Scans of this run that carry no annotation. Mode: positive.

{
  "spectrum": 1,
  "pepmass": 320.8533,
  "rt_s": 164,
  "mz": [84.0740,129.1002,130.0625,164.0772,167.0864,167.1224,178.0931,192.9198,196.1778,206.0907,226.1540,229.1342,254.1498,268.1111],
  "intensity": [19,16,14,15,10,11,10,11,11,100,29,10,11,10]
}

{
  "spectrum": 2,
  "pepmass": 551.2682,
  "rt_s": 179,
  "mz": [116.0632,171.0737,173.0907,175.0945,187.1129,279.1028,282.1102,286.1359,367.2268,383.1915,384.1941,414.6509,438.2393,499.3100],
  "intensity": [16,16,16,16,15,18,17,62,15,100,30,16,16,17]
}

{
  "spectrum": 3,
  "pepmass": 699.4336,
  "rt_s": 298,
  "mz": [184.0657,271.2019,289.2158,333.1859,355.2647,369.1903,373.1817,387.2036,389.2148,397.1971,443.2868,479.1288,576.1142,699.4315],
  "intensity": [8,11,9,10,8,100,9,18,8,9,10,8,8,19]
}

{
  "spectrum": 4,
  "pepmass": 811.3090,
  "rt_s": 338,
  "mz": [140.9696,184.0723,247.0579,249.7838,264.1675,277.1604,410.1543,419.0431,425.1341,425.2049,426.1342,427.1301,551.8414,808.4299],
  "intensity": [6,5,5,7,5,6,6,6,100,7,27,20,6,6]
}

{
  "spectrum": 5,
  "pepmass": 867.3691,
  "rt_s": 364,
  "mz": [359.2440,437.1904,438.1891,442.0992,452.7924,453.0546,453.1658,454.1685,455.1656,455.2464,456.1729,457.1735],
  "intensity": [1,4,1,1,1,1,100,25,11,1,3,1]
}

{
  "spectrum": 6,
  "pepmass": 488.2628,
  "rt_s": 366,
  "mz": [103.0480,107.0796,119.0811,120.0859,124.9854,135.0768,179.0226,181.0926,202.1106,217.0447,233.0447,246.1459,258.1403,377.1750],
  "intensity": [14,31,100,12,15,64,13,13,15,12,13,13,15,15]
}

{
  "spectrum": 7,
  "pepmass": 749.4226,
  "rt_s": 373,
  "mz": [111.8623,149.1308,184.0691,198.0029,337.2321,343.1257,356.9496,359.2067,420.8639,436.9900,437.1923,438.1942,439.2073,606.5530],
  "intensity": [7,9,12,8,13,7,7,7,7,8,100,23,10,13]
}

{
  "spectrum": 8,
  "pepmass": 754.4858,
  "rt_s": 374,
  "mz": [97.0633,139.0407,184.0703,185.0791,305.2059,307.1887,437.1924,438.1964,439.2041,440.7847,440.9258,511.1109,515.2089,630.1758],
  "intensity": [6,5,13,5,4,4,100,27,10,4,4,4,4,4]
}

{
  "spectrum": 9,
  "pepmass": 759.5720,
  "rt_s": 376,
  "mz": [83.0780,121.0970,136.0749,182.9702,184.0693,185.0696,193.1212,244.0919,248.0710,260.1181,439.0200,449.1662,475.2339,759.5689],
  "intensity": [7,10,7,6,100,11,7,7,7,7,7,7,7,10]
}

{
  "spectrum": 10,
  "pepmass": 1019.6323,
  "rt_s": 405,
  "mz": [104.0998,184.0731,396.3426,412.9935,476.1450,496.3371,496.3940,497.3399,497.4428,518.3221,532.2186,543.3239,650.4178,788.6564],
  "intensity": [20,6,8,6,10,100,11,47,6,12,6,6,8,6]
}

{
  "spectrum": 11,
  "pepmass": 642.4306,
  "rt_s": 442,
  "mz": [133.0793,184.0689,247.0853,273.8204,294.9572,301.1370,302.1385,303.3430,341.1980,363.1955,364.2793,365.2805,366.2827,459.2745],
  "intensity": [6,6,3,3,3,41,11,3,5,3,100,20,3,4]
}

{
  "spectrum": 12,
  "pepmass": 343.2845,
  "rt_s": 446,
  "mz": [85.0649,151.1135,184.0719,247.2391,252.2663,264.2664,264.3064,265.2685,266.2742,283.3069,296.3000,301.1405,308.2665,309.1746],
  "intensity": [7,7,17,8,24,100,8,13,9,9,7,10,7,10]
}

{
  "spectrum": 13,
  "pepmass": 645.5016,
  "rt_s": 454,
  "mz": [163.1041,184.0708,215.2678,216.9365,307.6975,320.9950,341.2097,343.2249,344.2633,345.2360,346.2386,347.2189,347.2563,418.3268],
  "intensity": [3,3,3,4,3,4,5,6,4,100,17,5,13,4]
}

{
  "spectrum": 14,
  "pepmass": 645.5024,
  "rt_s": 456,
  "mz": [207.0182,236.7712,341.2038,342.2028,343.2188,344.2532,345.2353,346.2394,347.2522,347.3103,438.2955,502.4913,591.3831,606.0190],
  "intensity": [4,4,4,4,9,8,100,23,15,5,4,6,4,4]
}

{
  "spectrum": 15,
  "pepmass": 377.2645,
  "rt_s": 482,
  "mz": [109.0628,172.0856,182.0804,184.0668,195.0909,196.0946,196.1865,203.0224,206.0817,225.1205,256.1775,264.2681,265.1640,343.2222],
  "intensity": [35,36,100,40,73,47,42,53,36,37,36,39,41,47]
}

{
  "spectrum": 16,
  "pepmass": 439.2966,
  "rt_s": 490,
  "mz": [85.0265,97.0810,109.0751,111.0712,114.0513,199.0505,201.0461,216.9779,217.0599,219.1532,296.1750,314.2535,324.2914,394.2915],
  "intensity": [17,15,19,18,19,100,26,18,19,18,18,25,16,19]
}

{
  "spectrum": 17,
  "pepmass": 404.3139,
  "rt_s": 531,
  "mz": [105.0660,120.0772,121.0770,122.0836,155.0118,184.0714,193.1546,195.0934,202.1139,226.1354,265.2712,345.2392,369.3027,371.2958],
  "intensity": [30,100,32,33,37,36,30,47,36,33,36,32,36,33]
}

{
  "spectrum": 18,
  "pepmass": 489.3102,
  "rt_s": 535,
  "mz": [93.0628,98.1002,101.0680,117.0601,120.0776,121.0643,184.0691,201.0466,202.0459,206.1897,357.2051,431.3442,455.3218,489.3080],
  "intensity": [11,9,10,13,11,9,8,9,9,10,8,9,11,100]
}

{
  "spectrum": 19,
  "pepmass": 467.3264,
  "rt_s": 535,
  "mz": [99.0238,102.0637,124.0716,125.0665,137.0554,184.0693,192.7679,199.0495,200.0523,261.1839,266.2425,283.2501,324.2706,329.2465],
  "intensity": [17,14,30,45,15,22,16,100,20,17,16,17,24,15]
}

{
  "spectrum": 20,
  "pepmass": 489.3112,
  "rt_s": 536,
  "mz": [80.0084,95.0855,111.0878,138.8815,171.0438,178.0295,184.0746,194.9988,199.0506,244.1760,307.1237,327.1470,346.3186,489.3111],
  "intensity": [3,3,3,3,3,3,3,3,3,3,3,3,3,100]
}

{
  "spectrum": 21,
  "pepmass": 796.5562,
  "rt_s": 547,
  "mz": [86.0931,146.9800,163.1478,174.8900,184.0711,195.0005,247.2428,371.2874,613.4848,735.5192,736.4963,737.4719,737.5487,796.5450],
  "intensity": [11,15,7,7,100,12,7,7,7,12,7,16,7,19]
}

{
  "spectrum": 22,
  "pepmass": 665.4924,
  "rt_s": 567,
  "mz": [111.0712,205.0412,313.2675,333.1831,353.2251,353.2602,358.0589,495.2640,523.4703,524.4760,551.3251,567.4548,663.4849,665.4941],
  "intensity": [19,18,20,18,28,18,18,24,30,24,41,18,21,100]
}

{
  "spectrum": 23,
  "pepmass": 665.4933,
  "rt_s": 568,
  "mz": [227.2249,230.1437,264.2624,286.2490,297.1609,353.3235,360.3230,495.2606,523.4720,524.4725,551.3398,607.3939,663.4707,665.4974],
  "intensity": [12,12,17,12,13,13,12,17,47,19,17,18,26,100]
}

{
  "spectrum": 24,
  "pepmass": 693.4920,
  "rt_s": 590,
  "mz": [87.0395,117.0832,184.0696,185.1062,203.1268,258.1617,261.1644,393.2890,523.4766,549.4835,550.4955,551.4988,690.5090,690.6419],
  "intensity": [58,13,100,13,38,14,25,14,17,15,21,26,21,17]
}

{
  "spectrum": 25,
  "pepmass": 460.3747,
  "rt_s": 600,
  "mz": [151.0866,175.1420,248.2466,256.0656,266.1193,283.1628,341.1511,394.3502,418.3326,419.3260,450.1487,451.1869,458.3182,460.3733],
  "intensity": [9,7,7,8,8,6,6,7,44,11,6,7,6,100]
}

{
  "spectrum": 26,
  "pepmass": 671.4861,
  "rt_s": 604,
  "mz": [139.1116,177.0871,191.1024,203.1276,276.2057,311.2622,311.2919,319.2430,333.2000,529.4129,613.3996,626.5361,669.4709,671.4864],
  "intensity": [13,13,14,16,12,21,23,16,19,13,13,13,40,100]
}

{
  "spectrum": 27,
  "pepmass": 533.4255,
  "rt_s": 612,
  "mz": [121.0950,138.0487,143.0782,169.0709,294.1188,309.1292,378.2930,491.3860,492.3846,493.3805,530.8299,531.3368,531.4045,533.4262],
  "intensity": [19,19,16,15,16,16,40,59,17,16,16,18,16,100]
}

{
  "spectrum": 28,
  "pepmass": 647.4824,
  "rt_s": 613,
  "mz": [101.0681,103.0383,181.1734,184.0685,201.9869,252.2687,264.2679,265.2632,282.2742,340.1244,393.1360,645.4718,645.6159,647.4839],
  "intensity": [11,11,10,25,11,24,55,20,14,11,11,24,23,100]
}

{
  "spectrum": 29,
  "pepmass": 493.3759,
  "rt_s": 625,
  "mz": [182.0791,195.1743,253.0401,309.1068,365.1658,396.3750,405.3248,406.3262,433.3179,434.3242,435.3304,451.3238,452.3330,493.3721],
  "intensity": [14,13,32,39,15,13,100,29,69,27,28,32,25,28]
}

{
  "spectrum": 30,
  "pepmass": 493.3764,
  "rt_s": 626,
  "mz": [253.0416,308.3311,309.1061,365.1686,405.3227,406.3271,407.3290,433.3185,434.3170,435.3299,451.3270,452.3312,454.3263,493.3719],
  "intensity": [9,8,12,10,100,32,8,59,26,8,28,14,11,9]
}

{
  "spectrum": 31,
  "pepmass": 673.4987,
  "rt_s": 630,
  "mz": [95.0816,119.0748,143.1019,146.9755,225.1200,295.1833,335.2138,417.2583,531.4619,545.3830,563.3914,585.5403,670.6238,673.4974],
  "intensity": [13,7,7,7,10,7,11,7,7,7,13,12,7,100]
}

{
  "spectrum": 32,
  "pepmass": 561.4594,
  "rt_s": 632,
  "mz": [120.0777,193.0110,203.1751,282.2747,368.0889,405.3186,406.3439,449.0489,459.3608,475.4123,517.3955,559.4353,559.5178,561.4584],
  "intensity": [13,16,13,19,15,22,15,16,14,14,18,20,100,71]
}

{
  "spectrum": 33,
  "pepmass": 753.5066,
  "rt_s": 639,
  "mz": [101.0665,118.0778,123.0765,184.0704,210.1080,222.1478,225.2191,229.1352,369.7238,468.9251,570.5379,613.5493,697.4907,751.5362],
  "intensity": [13,8,8,100,8,9,8,10,8,8,9,8,8,8]
}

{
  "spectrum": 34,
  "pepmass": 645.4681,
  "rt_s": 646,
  "mz": [89.0614,98.1024,125.0027,192.1065,264.2718,269.2031,283.2271,333.2050,335.2302,361.1883,364.2664,389.2280,643.5401,645.4683],
  "intensity": [10,12,9,10,15,10,10,14,10,10,10,18,12,100]
}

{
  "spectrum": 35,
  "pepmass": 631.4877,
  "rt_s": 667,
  "mz": [95.0846,177.1153,203.1748,265.1924,282.2802,316.1940,375.2434,429.3231,490.4918,570.4979,584.3459,628.5151,629.4648,631.4926],
  "intensity": [14,16,12,15,16,14,13,14,12,14,14,13,52,100]
}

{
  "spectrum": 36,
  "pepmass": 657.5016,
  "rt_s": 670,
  "mz": [131.0847,132.0995,133.0826,186.8032,243.2169,245.1210,262.2483,319.2270,339.2919,359.7380,424.4234,654.6700,655.4840,657.5037],
  "intensity": [15,15,25,15,15,14,18,25,17,15,17,15,50,100]
}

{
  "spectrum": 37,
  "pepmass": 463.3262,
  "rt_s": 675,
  "mz": [90.9723,93.9544,110.0525,239.0773,240.0855,251.0756,252.0814,273.1081,277.1093,350.1948,351.2019,377.3514,461.4765,463.3224],
  "intensity": [8,9,8,10,8,100,25,8,12,11,24,8,11,18]
}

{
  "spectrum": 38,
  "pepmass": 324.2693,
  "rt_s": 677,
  "mz": [99.0107,112.0174,116.0476,131.0553,140.9650,164.0553,201.1655,226.1505,241.1414,265.1249,292.2911,297.7474,322.2755,324.2703],
  "intensity": [11,29,13,13,13,11,13,11,10,10,10,14,11,100]
}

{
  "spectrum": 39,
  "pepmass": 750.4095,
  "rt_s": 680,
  "mz": [101.0765,111.1135,184.0681,185.0721,262.9392,606.5619,607.5517,709.3821,709.4713,710.3884,711.3810,712.3867,747.5053,747.6119],
  "intensity": [5,4,9,5,4,5,7,100,5,34,41,17,5,6]
}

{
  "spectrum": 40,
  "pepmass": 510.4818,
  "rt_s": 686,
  "mz": [93.0646,136.0841,236.2315,244.1352,251.2496,252.2632,256.2606,264.2667,265.2693,282.2754,283.2544,284.2641,355.3435,385.0999],
  "intensity": [20,19,50,21,20,22,33,100,23,38,23,20,21,19]
}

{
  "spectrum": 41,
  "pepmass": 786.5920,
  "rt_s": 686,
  "mz": [146.9752,174.1487,184.0704,185.0737,290.9731,578.5442,579.5119,600.4926,623.2134,724.4865,782.5505,783.5732,784.6012,786.5850],
  "intensity": [11,6,100,10,5,7,6,6,5,7,10,7,5,8]
}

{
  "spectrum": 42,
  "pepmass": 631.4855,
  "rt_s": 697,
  "mz": [87.9734,137.0668,160.0715,215.1307,293.2052,313.2645,319.2313,356.8965,463.2751,518.1633,560.4036,629.3807,629.4711,631.4815],
  "intensity": [13,13,14,15,15,15,13,13,14,15,15,15,47,100]
}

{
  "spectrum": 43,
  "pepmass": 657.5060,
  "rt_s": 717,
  "mz": [79.0476,95.0818,135.1146,195.1049,200.9543,210.8925,224.8760,319.2209,328.2488,339.2875,341.3062,375.2485,619.5063,657.5070],
  "intensity": [12,12,19,12,16,14,12,24,13,12,11,15,15,100]
}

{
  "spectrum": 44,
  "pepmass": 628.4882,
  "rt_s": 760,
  "mz": [89.0566,115.0834,125.0960,145.0995,197.1900,226.9465,229.1440,314.2763,437.9594,456.2391,560.4990,561.5024,562.5021,625.4403],
  "intensity": [7,8,8,9,8,9,9,8,9,7,100,49,16,8]
}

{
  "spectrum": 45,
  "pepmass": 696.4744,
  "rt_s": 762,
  "mz": [131.0256,242.8668,263.1796,264.2740,311.2919,318.9824,369.3483,533.1130,560.4993,560.6085,561.5036,561.5832,562.4987,694.6248],
  "intensity": [9,9,9,11,18,10,10,10,100,10,50,9,10,38]
}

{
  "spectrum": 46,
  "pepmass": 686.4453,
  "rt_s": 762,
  "mz": [89.0508,213.0889,237.2182,264.2675,309.2794,336.3628,347.2513,536.9940,560.4962,561.4990,562.5003,571.4865,592.3750,683.5333],
  "intensity": [10,10,11,10,9,17,10,10,100,34,10,17,10,13]
}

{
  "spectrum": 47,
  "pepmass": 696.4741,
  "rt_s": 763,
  "mz": [120.9647,128.0685,132.0974,191.0085,215.1458,311.2946,457.8924,496.3484,560.5005,560.5607,561.5033,562.5026,639.4966,694.6289],
  "intensity": [8,9,8,10,9,11,18,8,100,10,25,21,9,11]
}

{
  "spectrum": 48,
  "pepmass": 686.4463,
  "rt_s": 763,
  "mz": [169.0763,200.1293,225.0458,233.0272,246.9956,248.0966,271.1962,317.2031,408.9157,449.4441,560.5029,561.5056,683.4471,683.5978],
  "intensity": [8,8,9,7,9,8,7,7,8,7,100,11,8,11]
}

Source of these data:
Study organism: Homo sapiens
MS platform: maXis
Preparation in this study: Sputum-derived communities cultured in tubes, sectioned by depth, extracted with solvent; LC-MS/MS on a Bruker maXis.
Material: sputum culture section
Study: 3D WinCF Tubes
